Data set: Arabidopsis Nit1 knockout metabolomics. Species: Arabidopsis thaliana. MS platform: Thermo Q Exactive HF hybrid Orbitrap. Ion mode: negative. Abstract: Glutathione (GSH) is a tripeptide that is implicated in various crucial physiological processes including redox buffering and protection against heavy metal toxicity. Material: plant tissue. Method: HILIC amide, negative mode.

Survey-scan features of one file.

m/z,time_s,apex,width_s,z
112.9867,397,1.9e6,4,-
208.9341,397,1.9e6,3,-
228.9996,397,1.7e6,5,1
85.0282,397,1.5e6,3,1
228.0370,397,1.4e6,4,-
96.9683,397,1.3e6,2,-
223.0972,397,1.2e6,4,1
136.8905,397,1.2e6,7,-
217.0286,397,1.1e6,2,-
108.9007,397,9.2e5,2,-
145.0131,397,7.3e5,4,-
215.0324,397,7.1e5,4,-
227.0092,397,7.0e5,5,-
226.0121,397,6.9e5,4,1
389.1243,397,6.7e5,4,-
115.0023,397,6.2e5,3,-
179.1069,397,6.0e5,4,-
149.0233,397,6.0e5,5,-
526.1568,397,5.1e5,2,-
70.9447,397,5.1e5,2,-
174.9461,397,3.7e5,3,-
373.0809,397,3.7e5,2,-
166.8352,397,3.4e5,4,-
236.9292,397,3.2e5,2,-
367.0936,397,3.2e5,3,-
163.0238,397,2.9e5,11,-
164.0469,397,2.9e5,4,-
427.1609,397,2.8e5,4,-
286.9122,397,2.6e5,3,-
100.0108,397,2.5e5,6,-
171.0402,397,2.5e5,2,-
115.9195,397,2.5e5,9,-
172.9571,397,2.5e5,3,-
84.7768,397,2.4e5,4,-
130.8881,397,2.3e5,3,-
159.8442,397,2.3e5,4,-
142.0247,397,2.2e5,2,-
121.0283,397,2.2e5,4,-
72.9418,398,5.5e5,4,-
80.9736,398,3.2e5,4,-
210.9307,398,9.4e5,3,-
731.1964,398,4.4e5,2,1
233.0961,398,2.9e5,2,-
132.9451,398,2.6e5,4,-
208.0372,398,2.4e5,4,-
288.9081,398,2.4e5,3,-
212.9267,398,2.2e5,3,-
92.9267,399,3.3e6,4,-
111.0075,399,3.3e6,5,-
94.9238,399,2.7e6,3,-
233.0300,399,1.8e6,6,1
85.0282,399,1.5e6,2,-
71.0125,399,1.4e6,4,-
343.0670,399,1.4e6,2,1
108.9007,399,1.2e6,2,-
117.0181,399,1.0e6,2,-
110.8977,399,1.0e6,4,-
182.0312,399,9.4e5,4,-
155.8646,399,8.4e5,7,-
214.9960,399,7.6e5,6,-
175.0240,399,7.5e5,5,-
100.9323,399,7.4e5,2,-
176.0742,399,6.6e5,2,-
147.0288,399,6.5e5,4,-
535.1459,399,6.3e5,3,1
115.0024,399,6.3e5,2,-
158.8458,399,5.7e5,6,-
96.9208,399,5.1e5,4,-
87.0074,399,5.1e5,5,-
245.0067,399,4.9e5,6,-
84.7677,399,4.5e5,5,-
83.0125,399,4.4e5,5,-
165.0395,399,3.9e5,2,-
427.0883,399,3.5e5,4,-
144.0292,399,3.3e5,6,-
97.0282,399,3.2e5,2,-
170.8324,399,3.0e5,5,-
231.0638,399,2.7e5,2,-
216.9932,399,2.7e5,5,-
127.0389,399,2.7e5,5,-
215.0194,399,2.4e5,6,-
228.9797,399,2.4e5,5,-
171.0290,399,2.3e5,5,-
181.0168,399,2.3e5,5,-
130.0215,399,2.3e5,5,-
84.7694,399,2.3e5,5,-
146.8657,399,2.2e5,4,-
132.0291,399,2.2e5,4,-
216.0508,399,2.1e5,4,-
169.8330,399,2.1e5,2,-
196.8107,399,2.0e5,4,-
257.8191,399,2.9e6,4,-
255.8221,399,2.9e6,2,-
89.0231,399,1.3e6,2,-
259.8162,399,1.0e6,3,-
221.0299,399,7.5e5,3,-
513.0887,399,6.5e5,3,-
151.0602,399,5.9e5,3,-
775.1868,399,4.1e5,2,1
531.0995,399,3.9e5,3,-
149.0445,399,3.8e5,3,-
109.0283,399,3.2e5,2,-
183.0291,399,2.8e5,2,-
341.0881,399,2.8e5,2,-
144.9224,399,2.4e5,41,-
419.1098,400,5.4e5,4,1
119.9458,400,3.7e5,2,-
197.0660,400,2.5e5,4,-
253.8268,400,2.5e5,3,-
321.0382,400,1.2e6,3,1
207.8363,400,8.5e5,3,-
205.8391,400,7.6e5,3,-
208.0644,400,6.2e5,3,1
179.8396,400,4.0e5,2,-
231.9313,400,3.4e5,4,-
181.8367,400,3.2e5,3,-
317.1241,400,2.7e5,4,-
174.8387,400,2.6e5,3,-
209.8334,400,2.5e5,3,-
477.0887,401,2.0e6,3,1
201.8014,401,9.1e5,8,-
625.1415,401,4.7e5,2,-
108.0206,401,3.7e5,2,-
71.2650,401,3.5e5,3,-
343.0203,401,2.9e5,2,-
494.1340,401,2.2e5,2,-
348.0573,401,2.6e6,3,1
447.9004,401,3.9e5,2,-
384.9869,401,2.8e5,2,-
152.0104,401,2.1e5,3,-
187.8603,402,3.2e5,4,-
609.0870,402,2.5e5,2,-
189.8573,402,2.4e5,3,-
386.0133,402,1.0e6,2,1
358.9942,402,6.5e5,2,-
370.0391,402,5.4e5,3,1
146.9649,402,5.0e5,2,-
135.9198,402,4.6e5,1,-
459.0783,402,3.4e5,3,1
129.0375,402,3.1e5,31,-
360.9914,402,2.3e5,2,-
87.0074,402,2.2e5,6,-
133.0495,402,1.6e6,3,1
208.9854,402,1.4e6,2,-
162.9389,402,6.6e5,2,-
210.9824,402,4.6e5,2,-
142.9975,403,1.8e6,2,1
219.0142,403,9.4e5,2,1
369.0230,403,6.0e5,2,1
118.9296,403,5.6e5,1,-
286.8536,403,2.7e5,2,-
101.0232,403,4.1e5,3,1
463.0490,403,2.4e5,2,1
129.9617,404,3.1e5,2,-
61.9870,404,3.3e6,4,-
91.0024,405,1.6e6,10,-
233.0776,405,6.4e5,3,1
203.0820,405,6.0e5,2,1
287.0440,405,3.8e5,2,1
143.0451,405,3.6e5,3,1
248.0329,406,1.6e6,3,1
128.9842,407,6.0e5,3,-
378.2035,407,5.3e5,2,1
739.2106,407,5.1e5,2,1
128.9302,407,4.2e5,3,-
61.9870,408,2.7e6,4,-
339.1085,410,2.6e5,3,1
128.9847,412,1.3e6,4,-
128.9304,412,9.6e5,2,-
718.6887,412,6.2e5,5,-
118.9297,412,2.4e5,6,-
131.9598,412,3.1e5,8,-
716.6905,413,1.1e6,5,1
384.8396,413,5.2e5,5,-
720.6871,413,2.0e5,4,-
632.7286,413,2.1e6,5,1
800.6522,413,4.9e5,5,-
300.8779,413,4.9e5,5,-
478.0883,413,4.6e5,3,-
130.0861,413,4.1e5,4,-
802.6504,413,3.8e5,5,-
468.8011,413,3.7e5,5,-
552.7632,413,3.5e5,5,-
74.2202,413,3.3e5,6,-
562.0498,413,3.2e5,2,-
128.5567,413,3.1e5,4,-
129.3618,413,3.0e5,4,-
636.7255,413,2.7e5,5,-
91.0024,415,1.5e6,8,-
61.9870,415,1.7e6,3,-
204.0297,417,4.0e5,2,1
505.1356,417,3.3e5,3,1
61.9870,418,2.5e6,3,-
220.0468,418,1.3e6,3,1
169.0399,419,2.2e5,2,1
145.9487,420,6.6e5,3,-
129.0181,420,4.0e5,4,-
221.0451,420,2.7e5,3,1
181.0710,421,2.2e5,3,1
219.0143,421,1.1e6,11,-
